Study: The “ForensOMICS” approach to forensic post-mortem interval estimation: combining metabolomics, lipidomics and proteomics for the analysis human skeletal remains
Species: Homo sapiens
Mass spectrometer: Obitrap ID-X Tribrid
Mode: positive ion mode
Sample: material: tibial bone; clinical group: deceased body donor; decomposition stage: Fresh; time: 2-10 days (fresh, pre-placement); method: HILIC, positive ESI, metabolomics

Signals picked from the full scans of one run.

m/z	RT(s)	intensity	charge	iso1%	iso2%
559.1377	146	1.3e5	-	-	-
558.4154	146	9.8e4	-	-	-
637.3937	146	8.2e4	-	-	-
701.8143	146	7.8e4	-	-	-
779.0456	146	7.6e4	-	-	-
464.2982	146	7.6e4	-	-	-
550.9192	146	6.7e4	-	-	-
735.0204	146	5.6e4	-	-	-
323.1616	146	5.5e4	-	-	-
555.8531	146	5.2e4	-	-	-
646.9682	146	5.1e4	-	-	-
229.1539	146	4.8e4	-	-	-
543.3389	146	4.7e4	-	-	-
139.9874	146	4.1e4	-	-	-
377.3257	146	4.1e4	-	-	-
295.2257	146	3.9e4	-	-	-
729.8279	147	2.9e5	3	124	-
581.1505	147	1.3e5	2	37	-
552.1300	147	6.8e4	-	-	-
308.2209	147	2.1e5	-	-	-
134.0595	147	1.7e5	-	-	-
783.1973	147	1.0e5	3	112	-
170.1169	147	8.4e4	-	-	-
577.8666	147	5.1e4	-	-	-
402.2665	148	1.9e5	-	-	-
340.1959	148	1.2e5	-	-	-
798.2071	148	9.1e4	-	-	-
172.0961	148	1.5e5	-	-	-
592.1573	148	1.2e5	-	-	-
329.0040	148	9.9e4	-	-	-
591.9058	148	9.7e4	-	-	-
602.9134	148	4.8e4	-	-	-
357.2739	149	1.1e5	-	-	-
603.1638	149	1.0e5	-	-	-
138.0656	149	4.0e4	-	-	-
798.5431	149	8.2e4	-	-	-
603.4143	149	6.2e4	-	-	-
613.9195	149	6.0e4	-	-	-
514.3885	149	5.7e4	-	-	-
508.9932	149	5.7e4	-	-	-
622.3958	149	5.6e4	-	-	-
573.8922	149	4.4e4	-	-	-
324.2005	150	1.5e5	-	-	-
574.1426	150	8.8e4	-	-	-
759.1785	150	8.8e4	3	104	-
614.1708	150	6.4e4	-	-	-
666.4220	150	5.5e4	-	-	-
301.1246	150	5.5e4	-	-	-
574.3938	150	5.4e4	-	-	-
812.8828	150	5.1e4	-	-	-
773.8530	150	4.6e4	3	137	-
279.1429	150	4.0e4	-	-	-
209.1376	151	2.4e5	-	-	-
355.2583	151	1.1e5	-	-	-
708.5095	151	1.1e5	-	-	-
231.1194	151	9.3e4	-	-	-
481.2975	151	8.1e4	-	-	-
776.4833	151	7.6e4	-	-	-
596.1562	151	7.3e4	-	-	-
819.5080	151	7.3e4	2	60	-
653.4232	151	7.0e4	2	86	-
842.0231	151	6.7e4	-	-	-
797.8722	151	6.6e4	-	-	-
690.9944	151	5.9e4	-	-	-
689.4238	151	5.7e4	-	-	-
602.9425	151	5.6e4	-	-	-
779.0460	151	5.3e4	-	-	-
710.4476	151	5.1e4	-	-	-
254.1953	151	5.1e4	-	-	-
965.7146	151	5.1e4	-	-	-
932.1355	151	4.8e4	-	-	-
803.5381	151	4.3e4	-	-	-
837.0875	151	4.3e4	-	-	-
716.4348	151	4.3e4	-	-	-
483.4075	151	4.2e4	-	-	-
326.3770	152	3.0e5	1	22	-
721.5049	152	1.5e5	-	-	-
506.3914	152	7.9e4	-	-	-
614.4817	152	7.1e4	-	-	-
788.8634	152	7.1e4	-	-	-
646.9683	152	6.8e4	-	-	-
525.3237	152	6.5e4	-	-	-
848.5131	152	6.4e4	-	-	-
631.4120	152	6.2e4	-	-	-
580.9286	152	6.1e4	-	-	-
139.1224	152	5.4e4	-	-	-
688.4332	152	5.4e4	-	-	-
833.6363	152	5.3e4	-	-	-
416.2485	152	5.3e4	-	-	-
711.4372	152	4.9e4	-	-	-
909.6205	152	4.7e4	-	-	-
950.7220	152	4.7e4	-	-	-
420.4039	152	4.5e4	-	-	-
492.3764	152	4.4e4	-	-	-
408.3675	152	4.3e4	-	-	-
102.1273	152	4.1e4	-	-	-
644.4071	152	4.1e4	-	-	-
733.4508	152	4.0e4	-	-	-
440.3472	152	2.0e5	1	29	-
238.1639	152	1.2e5	-	-	-
462.3306	152	8.2e4	-	-	-
596.7110	153	4.0e4	-	-	-
192.1376	154	5.5e4	-	-	-
569.3493	154	4.4e4	-	-	-
460.3135	154	1.6e5	-	-	-
741.4763	154	1.3e5	2	68	-
675.4381	154	1.3e5	2	48	-
719.4640	154	1.3e5	2	74	-
253.1635	154	1.3e5	-	-	-
697.4499	154	1.2e5	2	75	-
284.1594	154	9.9e4	-	-	-
514.0087	154	9.7e4	-	-	-
332.3300	154	7.6e4	-	-	-
516.0063	154	7.4e4	-	-	-
356.1806	154	7.2e4	-	-	-
312.2005	154	7.0e4	-	-	-
421.3054	154	6.9e4	-	-	-
329.2424	154	5.8e4	-	-	-
755.4643	154	5.0e4	-	-	-
777.4761	154	4.9e4	-	-	-
414.3322	154	4.7e4	-	-	-
434.2980	155	1.1e5	-	-	-
395.2898	155	1.0e5	-	-	-
451.3132	155	1.2e5	-	-	-
411.3208	155	1.0e5	-	-	-
235.1168	155	4.4e4	-	-	-
443.3391	155	4.4e4	-	-	-
232.0265	156	1.6e5	-	-	-
271.1642	156	1.6e5	-	-	-
245.1123	156	1.6e5	-	-	-
317.2099	156	1.4e5	-	-	-
330.2012	156	1.3e5	-	-	-
103.9551	156	1.3e5	-	-	-
371.1595	156	1.2e5	-	-	-
401.3000	156	1.1e5	-	-	-
116.0701	156	1.1e5	-	-	-
257.1487	156	1.1e5	-	-	-
427.3155	156	1.0e5	-	-	-
231.0966	156	9.7e4	-	-	-
123.0435	156	9.3e4	-	-	-
763.4901	156	9.1e4	2	66	-
386.3006	156	9.1e4	-	-	-
312.1541	156	7.8e4	-	-	-
785.5010	156	7.6e4	2	140	-
447.2819	156	7.5e4	-	-	-
335.2203	156	7.1e4	-	-	-
356.2169	156	6.9e4	-	-	-
269.1485	156	6.6e4	-	-	-
140.0700	156	6.2e4	-	-	-
367.2095	156	6.1e4	-	-	-
280.0957	156	5.3e4	-	-	-
441.2694	156	5.1e4	-	-	-
293.1463	156	5.1e4	-	-	-
127.0578	156	4.8e4	-	-	-
458.3577	156	3.3e5	1	27	-
146.9797	156	3.3e5	-	-	-
219.1735	156	3.1e5	-	-	-
436.3159	156	2.1e5	-	-	-
227.1382	156	1.4e5	-	-	-
229.1173	156	1.3e5	-	-	-
239.1377	156	1.3e5	-	-	-
474.2894	156	1.2e5	-	-	-
300.2887	156	1.2e5	-	-	-
197.0913	156	1.1e5	-	-	-
351.2156	156	1.1e5	-	-	-
333.2047	156	1.0e5	-	-	-
409.2189	156	9.8e4	-	-	-
312.1906	156	9.6e4	-	-	-
128.0700	156	9.5e4	-	-	-
385.2073	156	8.6e4	-	-	-
369.2260	156	8.3e4	-	-	-
268.1282	156	7.8e4	-	-	-
315.2017	156	7.1e4	-	-	-
341.1807	156	6.2e4	-	-	-
167.1172	156	5.9e4	-	-	-
378.1642	156	4.6e4	-	-	-
325.2263	157	3.7e5	1	27	-
256.1647	157	1.8e5	-	-	-
335.1701	157	1.5e5	-	-	-
358.3672	157	1.4e5	-	-	-
211.1433	157	1.3e5	-	-	-
227.1018	157	1.3e5	-	-	-
121.9656	157	1.1e5	-	-	-
186.1117	157	1.0e5	-	-	-
346.3306	157	9.9e4	-	-	-
186.2209	157	8.3e4	-	-	-
260.1232	157	7.5e4	-	-	-
187.1434	157	7.2e4	-	-	-
230.1491	157	6.3e4	-	-	-
130.0857	157	4.8e4	-	-	-
383.2282	157	4.8e4	-	-	-
446.2585	157	4.8e4	-	-	-
272.2574	158	3.5e5	-	-	-
177.1016	158	1.8e5	-	-	-
278.1468	158	1.5e5	-	-	-
213.1226	158	1.3e5	-	-	-
111.0548	158	1.1e5	-	-	-
259.1278	158	6.9e4	-	-	-
372.2585	158	3.7e5	-	-	-
836.0843	158	3.7e5	-	-	-
410.1658	158	3.6e5	-	-	-
709.9449	158	3.4e5	2	51	-
173.4593	158	3.0e5	-	-	-
308.1206	158	3.0e5	-	-	-
356.3514	158	3.0e5	-	-	-
535.9000	158	3.0e5	-	-	-
459.2792	158	2.9e5	-	-	-
778.0439	158	2.9e5	2	55	-
857.5954	158	2.9e5	-	-	-
731.4562	158	2.9e5	-	-	-
505.8893	158	2.8e5	-	-	-
822.0694	158	2.8e5	-	-	-
775.9838	158	2.8e5	-	-	-
157.1693	158	2.7e5	-	-	-
550.4170	158	2.7e5	-	-	-
416.2844	158	2.5e5	-	-	-
712.5062	158	2.5e5	-	-	-
880.1103	158	2.4e5	-	-	-
201.0433	158	2.4e5	-	-	-
365.1566	158	2.3e5	-	-	-
243.1330	158	2.2e5	-	-	-
581.7004	158	2.2e5	-	-	-
901.6225	158	2.1e5	-	-	-
905.6937	158	2.1e5	-	-	-
453.2088	158	2.1e5	-	-	-
860.6634	158	2.1e5	-	-	-
330.3356	158	2.1e5	-	-	-
549.0605	158	2.0e5	-	-	-
296.1029	158	2.0e5	-	-	-
646.4670	158	1.9e5	-	-	-
797.4956	158	1.8e5	1	79	-
814.5730	158	1.8e5	-	-	-
688.4323	158	1.7e5	-	-	-
386.2380	158	1.7e5	-	-	-
358.3503	158	1.7e5	-	-	-
705.0093	158	1.7e5	-	-	-
771.0480	158	1.7e5	-	-	-
321.1299	158	1.6e5	-	-	-
430.2637	158	1.6e5	-	-	-
468.3877	158	1.6e5	-	-	-
744.5808	158	1.5e5	-	-	-
469.3600	158	1.5e5	-	-	-
233.0777	158	1.5e5	-	-	-
252.1310	158	1.4e5	-	-	-
277.1036	158	1.4e5	-	-	-
518.3150	158	1.4e5	-	-	-
820.0101	158	1.3e5	-	-	-
684.5601	158	1.3e5	-	-	-
401.2384	158	1.3e5	-	-	-
152.0700	158	1.3e5	-	-	-
606.3677	158	1.3e5	-	-	-
562.3413	158	1.3e5	-	-	-
108.0551	158	1.3e5	-	-	-
318.2988	158	1.3e5	-	-	-
194.1169	158	1.2e5	-	-	-
817.6403	158	1.2e5	-	-	-
137.0704	158	1.2e5	-	-	-
993.7431	158	1.1e5	-	-	-
298.1752	158	1.1e5	-	-	-
886.0482	158	1.1e5	-	-	-
880.6131	158	1.1e5	-	-	-
241.1173	158	1.1e5	-	-	-
541.2609	158	1.1e5	-	-	-
366.1623	158	1.1e5	-	-	-
524.4502	158	1.0e5	-	-	-
512.4141	158	1.0e5	-	-	-
254.1126	158	9.9e4	-	-	-
331.1963	158	9.6e4	-	-	-
317.2576	158	9.5e4	-	-	-
400.2537	158	9.2e4	-	-	-
149.0703	158	8.9e4	-	-	-
270.1438	158	8.9e4	-	-	-
282.1051	158	8.6e4	-	-	-
129.1017	158	7.2e4	-	-	-
281.1097	158	7.2e4	-	-	-
288.2887	158	7.1e4	-	-	-
107.0698	158	6.6e4	-	-	-
370.7351	159	2.9e5	-	-	-
525.2862	159	2.8e5	1	39	-
569.3120	159	2.5e5	-	-	-
613.3383	159	1.9e5	-	-	-
497.2349	159	1.6e5	-	-	-
166.0857	159	1.6e5	-	-	-
174.1118	159	1.2e5	-	-	-
256.1282	159	1.1e5	-	-	-
650.3926	159	9.3e4	-	-	-
290.2679	159	3.1e5	-	-	-
146.0595	159	1.9e5	-	-	-
115.0861	159	5.5e4	-	-	-
367.2687	160	7.1e4	-	-	-
112.0753	160	3.9e4	-	-	-
230.2469	161	8.8e4	-	-	-
916.5651	161	3.6e5	1	51	-
311.1681	161	3.5e5	-	-	-
414.7610	161	3.0e5	-	-	-
836.0842	161	2.9e5	-	-	-
472.2741	161	2.8e5	-	-	-
274.2731	161	2.6e5	-	-	-
143.0810	161	2.5e5	-	-	-
132.1014	161	2.0e5	-	-	-
728.5860	161	1.9e5	-	-	-
436.7739	161	1.5e5	-	-	-
506.3906	161	1.5e5	-	-	-
301.1860	161	1.5e5	-	-	-
229.1539	161	1.5e5	-	-	-
660.9843	161	1.5e5	-	-	-
458.7865	161	1.4e5	-	-	-
186.1482	161	1.2e5	-	-	-
921.6867	161	9.5e4	-	-	-
277.1902	161	9.0e4	-	-	-
866.0953	161	8.7e4	-	-	-
287.2068	161	8.3e4	-	-	-
265.1151	161	8.2e4	-	-	-
663.4522	161	8.1e4	-	-	-
800.5581	161	8.0e4	-	-	-
735.0206	161	7.8e4	-	-	-
316.1857	161	7.8e4	-	-	-
357.1761	161	6.4e4	-	-	-
641.0714	161	6.3e4	-	-	-
124.0752	161	5.6e4	-	-	-
627.1001	161	5.1e4	-	-	-
279.1581	161	4.9e4	-	-	-
672.4081	161	4.8e4	-	-	-
264.1310	162	3.6e5	-	-	-
960.5917	162	2.6e5	1	32	-
197.1277	162	2.5e5	-	-	-
225.1226	162	2.5e5	-	-	-
242.1491	162	1.3e5	-	-	-
312.2522	162	9.5e4	-	-	-
298.1389	162	6.2e4	-	-	-
115.0498	162	6.2e4	-	-	-
189.0518	162	1.2e5	-	-	-
159.0759	162	7.0e4	-	-	-
377.2327	162	4.3e4	-	-	-
780.4562	163	2.6e5	1	42	23
421.2587	163	1.9e5	2	47	-
399.2455	163	1.6e5	2	40	-
182.1897	163	1.6e5	-	-	-
211.0683	163	1.5e5	-	-	-
824.4826	163	1.1e5	-	-	-
110.0596	163	9.5e4	-	-	-
390.7326	163	9.3e4	-	-	-
138.0657	163	8.2e4	-	-	-
144.0650	163	7.9e4	-	-	-
428.2482	163	5.6e4	-	-	-
130.0858	163	4.2e4	-	-	-
256.1646	163	3.9e4	-	-	-
443.2716	163	1.8e5	2	46	-
534.3858	163	1.6e5	-	-	-
465.2843	163	1.5e5	2	31	-
514.3892	163	7.7e4	-	-	-
189.0863	163	7.1e4	-	-	-
637.1121	163	6.6e4	-	-	-
314.2680	163	6.0e4	-	-	-
172.0599	163	6.0e4	-	-	-
868.5081	163	5.1e4	-	-	-
377.3257	163	4.8e4	-	-	-
666.1289	163	4.6e4	-	-	-
908.0627	163	4.3e4	-	-	-
198.1271	164	1.2e5	-	-	-
305.2214	164	6.4e4	-	-	-
239.1382	164	4.5e4	-	-	-
170.9693	165	1.4e5	-	-	-
155.1538	165	1.1e5	-	-	-
246.2419	165	5.5e4	-	-	-
330.1649	165	5.4e4	-	-	-
286.1752	165	4.4e4	-	-	-
212.1176	165	3.2e5	-	-	-
123.0548	165	1.5e5	-	-	-
257.1488	165	9.4e4	-	-	-
487.2977	165	6.6e4	-	-	-
537.5337	165	4.3e4	-	-	-
318.9496	166	7.8e4	-	-	-
355.2584	166	6.1e4	-	-	-
216.1335	166	4.6e4	-	-	-
166.0857	167	1.3e5	-	-	-
199.1071	167	9.9e4	-	-	-
120.0803	167	7.9e4	-	-	-
645.8818	167	5.2e4	-	-	-
209.0914	167	4.5e4	-	-	-
185.1278	168	2.4e5	-	-	-
427.3885	168	1.7e5	1	22	-
227.1383	168	1.2e5	-	-	-
290.2065	168	1.1e5	-	-	-
171.1122	168	4.4e4	-	-	-
416.2134	168	4.1e4	-	-	-
238.1154	168	1.9e5	-	-	-
449.6233	168	1.4e5	3	59	-
167.1061	168	7.6e4	-	-	-
379.1584	168	7.4e4	-	-	-
285.2276	168	5.9e4	-	-	-
173.1278	169	1.2e5	-	-	-
458.6231	169	1.1e5	3	54	-
689.9078	169	7.0e4	-	-	-
357.1760	169	5.8e4	-	-	-
443.9476	169	5.8e4	-	-	-
822.5714	169	4.5e4	-	-	-
679.4315	169	4.2e4	-	-	-
479.9767	169	1.8e5	-	-	-
473.2983	169	1.4e5	-	-	-
